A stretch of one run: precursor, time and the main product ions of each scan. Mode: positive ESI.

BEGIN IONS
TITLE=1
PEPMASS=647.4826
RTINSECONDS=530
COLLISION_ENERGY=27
184.072 100
335.217 10
391.243 6
647.481 80
END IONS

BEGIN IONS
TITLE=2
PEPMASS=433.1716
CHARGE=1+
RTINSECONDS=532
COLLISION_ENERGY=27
167.069 2
365.103 1
408.983 1
433.176 100
END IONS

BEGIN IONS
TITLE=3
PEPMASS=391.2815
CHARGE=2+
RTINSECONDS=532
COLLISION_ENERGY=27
149.022 100
167.033 18
END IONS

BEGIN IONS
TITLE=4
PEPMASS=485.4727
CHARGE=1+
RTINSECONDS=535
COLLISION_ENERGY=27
133.100 1
200.200 8
201.203 5
228.231 5
229.234 4
255.230 4
256.234 4
256.262 4
257.265 5
283.261 3
284.265 4
311.292 4
312.296 7
485.473 100
END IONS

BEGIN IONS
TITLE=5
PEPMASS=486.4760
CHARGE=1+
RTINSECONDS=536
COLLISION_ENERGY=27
148.845 2
200.200 5
201.203 6
228.231 4
229.234 4
256.233 3
256.261 2
257.265 6
258.268 3
284.265 4
285.267 3
312.295 5
313.298 4
486.476 100
END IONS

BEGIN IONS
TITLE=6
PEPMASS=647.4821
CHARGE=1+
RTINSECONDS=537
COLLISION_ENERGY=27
184.072 26
206.189 1
313.272 1
335.217 12
391.243 10
488.443 1
647.481 100
END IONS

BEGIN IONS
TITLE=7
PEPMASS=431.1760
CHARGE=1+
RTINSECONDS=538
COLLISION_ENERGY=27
90.976 1
158.963 2
226.950 1
431.176 100
END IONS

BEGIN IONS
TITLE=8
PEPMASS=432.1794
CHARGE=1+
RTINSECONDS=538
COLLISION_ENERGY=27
89.059 1
416.148 1
432.179 100
END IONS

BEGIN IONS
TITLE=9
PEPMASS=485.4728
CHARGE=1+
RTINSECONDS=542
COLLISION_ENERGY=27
133.100 2
200.200 7
201.203 4
228.231 5
229.234 5
255.230 4
256.234 5
256.262 5
257.265 5
283.261 4
284.264 6
311.292 3
312.296 6
485.472 100
END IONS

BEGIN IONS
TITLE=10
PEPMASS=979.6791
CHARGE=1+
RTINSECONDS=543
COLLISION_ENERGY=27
108.852 3
129.901 3
225.804 3
261.742 3
375.674 3
385.746 3
407.765 4
407.833 4
639.450 6
667.449 11
669.464 12
683.447 9
718.080 3
979.677 100
END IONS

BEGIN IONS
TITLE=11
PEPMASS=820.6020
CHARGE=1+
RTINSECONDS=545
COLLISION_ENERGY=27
86.096 3
184.072 100
637.476 15
761.470 5
820.605 6
END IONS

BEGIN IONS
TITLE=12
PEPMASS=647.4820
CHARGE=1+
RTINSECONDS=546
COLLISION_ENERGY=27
184.072 8
313.272 1
335.217 12
391.243 9
507.362 1
547.393 2
647.481 100
END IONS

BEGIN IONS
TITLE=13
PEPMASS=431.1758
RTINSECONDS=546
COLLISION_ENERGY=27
90.976 4
158.963 6
226.950 3
431.176 100
END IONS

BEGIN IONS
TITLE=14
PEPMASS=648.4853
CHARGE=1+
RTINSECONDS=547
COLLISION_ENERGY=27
109.100 1
184.072 7
185.075 1
313.271 1
314.273 1
335.217 6
336.220 6
337.271 2
351.215 1
391.243 3
392.246 5
548.396 2
613.478 1
648.485 100
END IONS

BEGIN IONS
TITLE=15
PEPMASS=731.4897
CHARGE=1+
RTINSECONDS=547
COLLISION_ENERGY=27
129.065 1
148.816 1
148.826 1
148.835 3
148.847 3
148.857 2
148.867 2
184.072 23
451.252 21
589.971 2
590.482 3
673.499 3
731.488 100
END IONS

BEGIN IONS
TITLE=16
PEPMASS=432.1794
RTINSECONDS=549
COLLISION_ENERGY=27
89.059 2
90.976 1
133.085 2
148.829 1
148.839 1
148.849 1
148.860 1
156.974 1
158.963 1
195.223 1
218.766 1
408.029 1
414.378 1
432.179 100
END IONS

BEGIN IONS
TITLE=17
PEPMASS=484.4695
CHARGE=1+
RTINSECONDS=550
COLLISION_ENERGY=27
200.200 12
228.231 10
255.230 9
256.262 12
283.261 9
311.292 11
484.469 100
END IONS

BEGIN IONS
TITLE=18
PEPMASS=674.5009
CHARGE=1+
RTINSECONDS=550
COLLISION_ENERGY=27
184.072 7
185.075 1
335.217 6
336.220 4
337.233 1
338.237 1
339.288 1
378.267 1
391.243 2
392.246 2
574.412 1
674.500 100
END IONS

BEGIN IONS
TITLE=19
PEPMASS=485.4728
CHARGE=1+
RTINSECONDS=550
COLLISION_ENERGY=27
133.101 3
200.200 8
201.203 4
228.231 6
229.234 5
255.230 3
256.234 4
256.262 5
257.265 7
283.261 4
284.264 6
311.292 4
312.296 7
485.473 100
END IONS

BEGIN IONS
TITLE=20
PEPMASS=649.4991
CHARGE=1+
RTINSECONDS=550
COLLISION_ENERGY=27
101.070 1
129.065 4
130.049 6
147.075 4
184.072 6
261.220 1
293.209 2
313.271 1
336.220 1
337.233 15
392.247 1
393.258 5
631.488 1
649.496 100
END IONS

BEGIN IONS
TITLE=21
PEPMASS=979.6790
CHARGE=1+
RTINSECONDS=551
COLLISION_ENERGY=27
108.852 3
127.993 3
281.722 2
283.022 3
378.947 3
407.077 2
407.110 3
407.166 3
407.214 2
667.450 9
669.467 9
683.444 8
891.588 9
979.677 100
END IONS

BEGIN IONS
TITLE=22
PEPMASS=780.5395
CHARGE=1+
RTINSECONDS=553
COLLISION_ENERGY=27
86.096 3
184.072 100
185.076 21
186.076 8
639.492 5
END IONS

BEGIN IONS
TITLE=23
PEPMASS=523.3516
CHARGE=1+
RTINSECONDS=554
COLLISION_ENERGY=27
139.111 44
183.777 15
184.072 56
187.147 28
205.158 33
223.168 46
394.166 23
407.787 21
427.856 18
523.352 100
END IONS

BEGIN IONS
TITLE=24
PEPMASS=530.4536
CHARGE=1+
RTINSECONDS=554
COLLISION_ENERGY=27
95.085 69
95.089 52
109.100 100
123.116 53
133.100 55
135.116 80
152.948 53
232.197 58
278.803 55
341.303 58
407.977 53
424.310 58
495.400 55
525.006 60
END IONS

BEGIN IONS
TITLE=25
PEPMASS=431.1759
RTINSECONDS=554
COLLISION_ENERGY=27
90.976 8
158.963 11
165.090 1
167.069 1
226.950 6
406.371 1
413.375 1
431.176 100
END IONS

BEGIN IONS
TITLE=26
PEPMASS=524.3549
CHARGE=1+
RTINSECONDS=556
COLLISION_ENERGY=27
120.884 59
184.072 100
185.144 69
199.055 55
269.261 70
278.000 73
309.796 66
320.050 58
407.382 66
END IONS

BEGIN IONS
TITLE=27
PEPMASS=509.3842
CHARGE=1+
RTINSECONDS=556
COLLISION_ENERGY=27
81.069 3
447.357 8
448.361 13
449.363 100
509.383 69
END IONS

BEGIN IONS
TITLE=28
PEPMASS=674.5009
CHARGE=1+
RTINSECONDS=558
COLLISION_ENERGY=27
184.072 6
185.075 1
335.217 7
336.220 5
337.232 1
338.236 1
340.290 1
391.242 2
392.246 2
393.259 1
394.262 1
534.381 1
574.412 1
674.500 100
END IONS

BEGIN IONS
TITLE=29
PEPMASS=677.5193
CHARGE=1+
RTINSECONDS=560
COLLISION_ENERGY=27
129.065 2
130.049 1
184.072 3
236.752 1
293.348 1
297.090 1
337.233 5
338.236 7
339.238 4
346.340 1
394.262 2
395.266 1
557.483 1
677.520 100
END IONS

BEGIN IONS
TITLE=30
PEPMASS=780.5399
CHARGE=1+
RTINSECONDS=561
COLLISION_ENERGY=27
86.096 4
184.072 100
185.076 21
186.076 8
639.492 5
END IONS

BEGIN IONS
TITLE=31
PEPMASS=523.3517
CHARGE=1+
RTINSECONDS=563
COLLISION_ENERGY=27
95.085 50
99.080 62
163.112 53
166.129 56
174.889 45
184.072 100
204.103 48
205.158 46
217.767 42
407.454 55
416.250 55
428.422 51
436.179 48
523.352 54
END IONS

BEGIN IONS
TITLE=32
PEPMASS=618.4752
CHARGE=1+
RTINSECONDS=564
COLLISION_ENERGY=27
148.823 1
148.832 1
148.843 3
148.853 3
148.862 1
195.098 2
235.130 6
236.133 3
288.921 1
318.210 1
335.217 18
336.220 20
600.462 2
618.474 100
END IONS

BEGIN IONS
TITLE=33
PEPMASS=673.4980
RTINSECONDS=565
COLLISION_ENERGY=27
184.072 100
335.217 6
673.497 49
END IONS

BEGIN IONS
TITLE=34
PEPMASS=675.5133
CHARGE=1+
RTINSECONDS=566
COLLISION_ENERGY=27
75.056 3
75.059 1
184.072 11
185.076 3
186.077 1
337.233 13
339.250 1
339.287 1
393.259 5
675.513 100
END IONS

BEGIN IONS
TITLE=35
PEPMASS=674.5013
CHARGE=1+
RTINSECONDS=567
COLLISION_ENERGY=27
184.072 100
185.076 15
674.500 24
END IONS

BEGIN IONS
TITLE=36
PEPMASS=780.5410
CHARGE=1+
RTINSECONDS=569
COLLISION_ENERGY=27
86.096 3
184.072 100
185.076 17
186.076 6
639.492 5
END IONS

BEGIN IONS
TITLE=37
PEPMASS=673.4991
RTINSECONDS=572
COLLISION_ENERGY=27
184.072 100
335.217 3
673.497 23
END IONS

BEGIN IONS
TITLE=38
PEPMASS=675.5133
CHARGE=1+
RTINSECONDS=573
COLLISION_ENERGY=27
75.056 3
75.059 1
184.072 16
185.076 5
186.077 2
321.238 1
337.233 9
339.287 1
377.264 2
393.259 4
675.512 100
END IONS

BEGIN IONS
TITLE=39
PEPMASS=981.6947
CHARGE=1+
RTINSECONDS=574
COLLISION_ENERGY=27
109.075 3
109.079 2
173.836 2
212.232 2
335.217 5
365.849 2
669.467 12
671.484 2
683.439 2
685.459 6
945.395 2
948.040 2
962.424 2
981.693 100
END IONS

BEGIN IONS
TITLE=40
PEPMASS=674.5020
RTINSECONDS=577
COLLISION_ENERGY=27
184.072 100
185.076 15
674.500 28
END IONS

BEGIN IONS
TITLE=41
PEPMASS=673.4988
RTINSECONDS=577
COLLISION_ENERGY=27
184.072 100
673.497 24
END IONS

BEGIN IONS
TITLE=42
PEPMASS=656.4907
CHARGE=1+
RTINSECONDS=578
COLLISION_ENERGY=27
184.072 1
301.211 1
302.215 1
317.207 1
318.210 1
319.223 3
320.226 3
337.272 1
338.275 1
375.248 2
376.252 2
407.030 1
463.533 1
656.489 100
END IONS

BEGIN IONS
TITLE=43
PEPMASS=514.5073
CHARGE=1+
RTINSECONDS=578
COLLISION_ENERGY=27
255.230 1
256.236 1
256.262 7
257.236 1
257.265 11
258.268 6
283.261 4
284.265 10
284.290 1
285.268 7
285.295 1
286.300 1
514.507 100
END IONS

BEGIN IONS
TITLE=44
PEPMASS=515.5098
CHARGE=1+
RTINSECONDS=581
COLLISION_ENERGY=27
256.262 4
257.236 1
257.265 10
258.268 8
259.271 3
283.261 2
284.265 6
285.267 9
285.296 1
286.270 5
286.297 1
515.510 100
END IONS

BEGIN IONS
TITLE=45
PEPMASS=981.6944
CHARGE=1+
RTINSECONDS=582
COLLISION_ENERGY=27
77.106 3
109.076 3
193.036 3
349.196 4
408.048 3
534.480 3
594.453 3
669.466 10
685.465 4
718.443 3
777.522 3
807.523 3
841.579 3
981.692 100
END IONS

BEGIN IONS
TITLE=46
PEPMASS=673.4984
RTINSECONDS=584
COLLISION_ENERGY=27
184.072 100
673.497 27
END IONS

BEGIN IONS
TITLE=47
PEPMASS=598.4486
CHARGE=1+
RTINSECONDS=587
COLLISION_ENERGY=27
95.085 4
109.101 3
147.116 3
261.219 3
279.230 7
285.240 32
317.206 63
318.210 67
320.226 4
339.287 3
353.266 6
498.361 3
563.463 12
598.448 100
END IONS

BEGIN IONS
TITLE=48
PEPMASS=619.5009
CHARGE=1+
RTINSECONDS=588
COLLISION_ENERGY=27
137.059 22
148.834 4
148.843 7
148.852 3
217.015 8
235.129 23
317.207 7
325.209 49
335.217 100
339.188 55
601.470 3
END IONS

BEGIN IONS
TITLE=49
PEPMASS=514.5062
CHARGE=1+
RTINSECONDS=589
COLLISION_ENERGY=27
228.231 1
229.234 1
256.262 6
257.265 11
258.268 5
283.261 4
284.265 8
285.268 6
285.294 1
312.296 1
313.299 1
514.507 100
END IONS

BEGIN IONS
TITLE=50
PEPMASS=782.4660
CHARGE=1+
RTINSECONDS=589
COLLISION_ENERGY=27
184.072 100
185.075 22
186.076 8
782.468 4
END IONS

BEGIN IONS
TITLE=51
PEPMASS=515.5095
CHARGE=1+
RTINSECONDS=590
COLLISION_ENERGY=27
148.837 1
148.845 1
228.231 1
229.234 1
230.237 1
256.261 3
257.265 8
258.268 7
259.271 2
283.261 1
284.265 6
285.268 6
286.270 4
515.510 100
END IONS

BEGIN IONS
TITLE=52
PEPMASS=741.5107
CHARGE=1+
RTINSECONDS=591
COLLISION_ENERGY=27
81.069 4
95.085 5
109.101 3
121.101 4
135.116 3
184.072 26
598.487 25
599.491 18
600.493 100
END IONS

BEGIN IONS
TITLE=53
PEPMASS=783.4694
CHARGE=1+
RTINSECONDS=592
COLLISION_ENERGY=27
184.072 100
185.076 32
186.076 22
END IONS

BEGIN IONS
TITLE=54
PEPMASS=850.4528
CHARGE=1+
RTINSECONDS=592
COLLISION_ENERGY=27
148.838 5
148.848 5
167.978 4
184.072 4
437.204 4
502.227 4
573.484 39
667.522 3
782.465 100
END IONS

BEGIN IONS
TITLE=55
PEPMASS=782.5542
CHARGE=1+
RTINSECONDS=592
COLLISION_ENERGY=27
86.096 3
184.072 100
185.076 24
186.076 9
END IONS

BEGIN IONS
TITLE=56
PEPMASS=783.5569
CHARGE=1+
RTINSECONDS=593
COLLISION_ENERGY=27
86.096 3
184.072 100
185.076 33
186.076 22
END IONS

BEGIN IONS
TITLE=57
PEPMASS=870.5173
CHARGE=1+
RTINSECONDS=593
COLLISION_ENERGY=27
86.096 10
146.981 32
597.484 15
619.466 100
743.457 49
802.531 48
END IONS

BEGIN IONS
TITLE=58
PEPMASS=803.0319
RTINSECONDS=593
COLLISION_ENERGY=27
86.096 16
146.981 57
184.072 13
597.484 18
598.488 4
619.466 100
620.469 24
743.458 26
744.462 7
END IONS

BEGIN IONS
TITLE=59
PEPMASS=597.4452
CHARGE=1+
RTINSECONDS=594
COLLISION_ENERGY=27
81.069 4
95.085 5
279.230 8
280.233 9
299.196 3
303.227 4
317.206 99
497.357 4
597.444 100
END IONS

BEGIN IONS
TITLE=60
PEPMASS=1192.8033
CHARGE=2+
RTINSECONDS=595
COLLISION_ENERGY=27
86.096 11
89.169 3
146.981 24
173.495 3
173.504 9
597.484 10
619.465 91
620.469 23
743.457 67
744.461 17
802.530 100
803.533 31
END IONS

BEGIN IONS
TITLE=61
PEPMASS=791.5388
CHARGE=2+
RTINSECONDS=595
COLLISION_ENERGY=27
86.096 6
146.981 10
184.072 100
597.484 4
619.466 34
620.469 5
743.457 19
780.549 12
802.531 24
803.534 5
END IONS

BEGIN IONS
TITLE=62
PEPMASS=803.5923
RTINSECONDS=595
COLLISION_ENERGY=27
86.096 14
146.981 55
184.072 7
597.484 3
598.487 17
619.466 19
620.469 100
743.458 3
744.461 27
END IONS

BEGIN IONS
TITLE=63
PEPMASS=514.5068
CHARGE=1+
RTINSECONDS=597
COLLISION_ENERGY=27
228.231 2
229.234 2
230.237 1
256.262 6
257.265 10
258.268 6
283.261 4
284.265 8
285.268 5
285.295 1
311.293 1
312.296 2
313.299 1
514.507 100
END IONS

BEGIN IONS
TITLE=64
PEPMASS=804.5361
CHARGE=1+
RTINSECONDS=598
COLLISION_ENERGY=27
86.096 9
146.981 24
184.072 100
599.491 7
619.466 4
620.469 12
621.473 41
745.464 12
804.538 9
END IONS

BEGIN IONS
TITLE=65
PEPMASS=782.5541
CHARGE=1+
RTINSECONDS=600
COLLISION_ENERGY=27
86.096 3
184.072 100
185.075 23
186.076 9
END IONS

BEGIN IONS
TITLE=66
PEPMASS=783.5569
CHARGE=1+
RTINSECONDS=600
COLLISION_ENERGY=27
86.096 4
184.072 100
185.076 32
186.076 22
END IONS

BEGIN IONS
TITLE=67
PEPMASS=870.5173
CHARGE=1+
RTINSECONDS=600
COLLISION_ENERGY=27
86.096 9
146.981 31
597.484 14
619.466 100
743.458 46
802.531 48
END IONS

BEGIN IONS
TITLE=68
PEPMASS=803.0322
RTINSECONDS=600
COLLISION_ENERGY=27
86.096 16
146.981 55
184.072 17
597.484 18
598.488 4
619.466 100
620.469 23
743.458 26
744.461 7
END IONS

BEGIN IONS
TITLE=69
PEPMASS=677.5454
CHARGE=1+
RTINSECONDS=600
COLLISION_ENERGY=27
184.072 100
185.076 30
186.076 13
END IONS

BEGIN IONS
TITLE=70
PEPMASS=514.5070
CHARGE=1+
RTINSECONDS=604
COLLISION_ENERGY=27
228.231 1
229.235 1
230.237 1
234.220 1
256.262 7
257.265 11
258.268 5
283.261 3
284.265 9
285.267 6
285.296 1
312.296 1
313.298 1
514.507 100
END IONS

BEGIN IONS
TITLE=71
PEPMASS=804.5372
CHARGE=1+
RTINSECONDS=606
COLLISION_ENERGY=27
86.096 7
146.981 15
184.072 100
185.076 3
599.490 4
620.469 6
621.473 26
745.464 8
804.535 5
END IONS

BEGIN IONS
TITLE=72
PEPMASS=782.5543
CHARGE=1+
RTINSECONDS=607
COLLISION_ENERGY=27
86.096 3
184.072 100
185.076 22
186.076 8
END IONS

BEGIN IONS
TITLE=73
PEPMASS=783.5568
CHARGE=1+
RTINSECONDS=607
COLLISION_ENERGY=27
86.096 3
184.072 100
185.076 29
186.076 18
END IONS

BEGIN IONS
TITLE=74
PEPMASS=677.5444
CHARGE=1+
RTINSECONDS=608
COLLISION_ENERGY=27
129.065 6
130.049 7
147.076 6
184.072 100
185.076 28
186.076 13
END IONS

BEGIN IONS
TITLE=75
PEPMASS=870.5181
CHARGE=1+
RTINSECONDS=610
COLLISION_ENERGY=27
86.096 10
146.981 35
184.072 8
597.484 13
599.499 4
619.466 100
743.457 47
802.531 53
END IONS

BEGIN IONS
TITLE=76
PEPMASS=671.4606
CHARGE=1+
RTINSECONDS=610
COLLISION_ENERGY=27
148.829 4
148.838 8
148.847 10
148.856 5
148.864 5
227.126 4
333.202 8
339.287 7
341.303 8
342.307 9
536.435 9
618.513 4
636.521 8
671.463 100
END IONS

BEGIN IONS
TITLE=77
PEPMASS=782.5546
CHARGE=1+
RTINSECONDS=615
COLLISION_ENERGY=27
86.096 3
184.072 100
185.076 19
186.076 7
END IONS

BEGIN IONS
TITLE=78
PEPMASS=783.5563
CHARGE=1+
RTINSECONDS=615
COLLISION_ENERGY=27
86.096 3
184.072 100
185.076 24
186.076 13
END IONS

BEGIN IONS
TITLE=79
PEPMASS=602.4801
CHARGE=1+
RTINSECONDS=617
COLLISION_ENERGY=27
95.085 1
319.222 5
320.226 5
602.479 100
END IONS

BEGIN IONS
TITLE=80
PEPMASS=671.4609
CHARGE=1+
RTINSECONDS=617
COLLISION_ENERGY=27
95.085 5
277.213 6
278.218 6
333.201 10
339.287 7
340.290 10
341.303 26
342.306 25
370.265 6
407.049 5
530.478 9
536.440 8
636.523 20
671.463 100
END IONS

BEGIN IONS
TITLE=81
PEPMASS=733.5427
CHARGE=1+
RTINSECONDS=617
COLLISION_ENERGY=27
86.096 3
184.072 100
185.076 34
186.076 27
187.080 4
733.550 3
END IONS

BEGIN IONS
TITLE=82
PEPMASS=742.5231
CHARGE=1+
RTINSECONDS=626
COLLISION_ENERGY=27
81.069 5
95.085 5
184.072 10
599.500 9
600.503 12
601.506 100
END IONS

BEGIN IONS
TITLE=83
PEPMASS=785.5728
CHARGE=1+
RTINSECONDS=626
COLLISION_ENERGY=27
86.096 3
184.073 100
185.075 35
186.076 25
END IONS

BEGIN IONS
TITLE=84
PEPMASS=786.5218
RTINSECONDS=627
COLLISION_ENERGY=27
86.096 4
184.072 100
185.076 40
186.076 40
187.080 9
601.515 22
END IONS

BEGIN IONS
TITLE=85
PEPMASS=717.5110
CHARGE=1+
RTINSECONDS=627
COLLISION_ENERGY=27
95.085 3
184.072 100
574.487 18
575.491 14
576.494 74
END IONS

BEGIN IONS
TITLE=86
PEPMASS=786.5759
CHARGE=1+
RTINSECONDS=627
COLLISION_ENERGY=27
86.096 4
184.072 100
185.076 41
186.076 42
187.080 9
601.515 23
786.576 3
END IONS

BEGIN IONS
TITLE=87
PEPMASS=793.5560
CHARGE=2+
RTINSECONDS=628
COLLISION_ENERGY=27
86.096 6
146.981 11
184.072 100
599.499 4
621.481 32
622.484 5
745.473 20
782.564 11
804.546 26
805.550 5
END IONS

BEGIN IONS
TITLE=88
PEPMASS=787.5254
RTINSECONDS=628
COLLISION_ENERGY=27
81.069 3
86.096 4
95.085 4
184.072 100
185.076 44
186.076 53
187.080 18
188.081 5
601.515 11
602.518 68
END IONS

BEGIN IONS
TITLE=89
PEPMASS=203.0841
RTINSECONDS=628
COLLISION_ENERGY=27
77.656 32
103.821 32
130.621 30
168.631 39
173.495 86
173.505 100
188.376 30
END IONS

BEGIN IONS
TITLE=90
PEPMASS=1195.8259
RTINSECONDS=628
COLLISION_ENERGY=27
86.096 19
146.981 49
198.087 4
599.499 20
600.503 4
621.481 100
622.484 28
745.472 39
746.478 10
804.546 38
805.546 13
END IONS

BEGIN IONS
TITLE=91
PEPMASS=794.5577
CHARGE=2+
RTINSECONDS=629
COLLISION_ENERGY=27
86.096 6
146.981 11
184.072 100
185.076 8
621.481 19
622.485 17
623.487 4
745.473 10
746.477 11
782.565 6
783.568 7
804.546 13
805.550 16
806.552 3
END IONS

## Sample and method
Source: Helicoverpa armigera
Acquired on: Thermo Fusion Tribrid Orbitrap
Treatment: artificial diet (control)
Time: early response (0.5-6 h)
Material: whole larvae
Medium: artificial diet
Method: positive mode
Sample: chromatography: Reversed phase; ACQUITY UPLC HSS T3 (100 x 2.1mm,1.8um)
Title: Metabolic and Lipidomic Trade-offs in Helicoverpa armigera: Dynamics Under Plant Protease Inhibitor-Induced Stress
Repository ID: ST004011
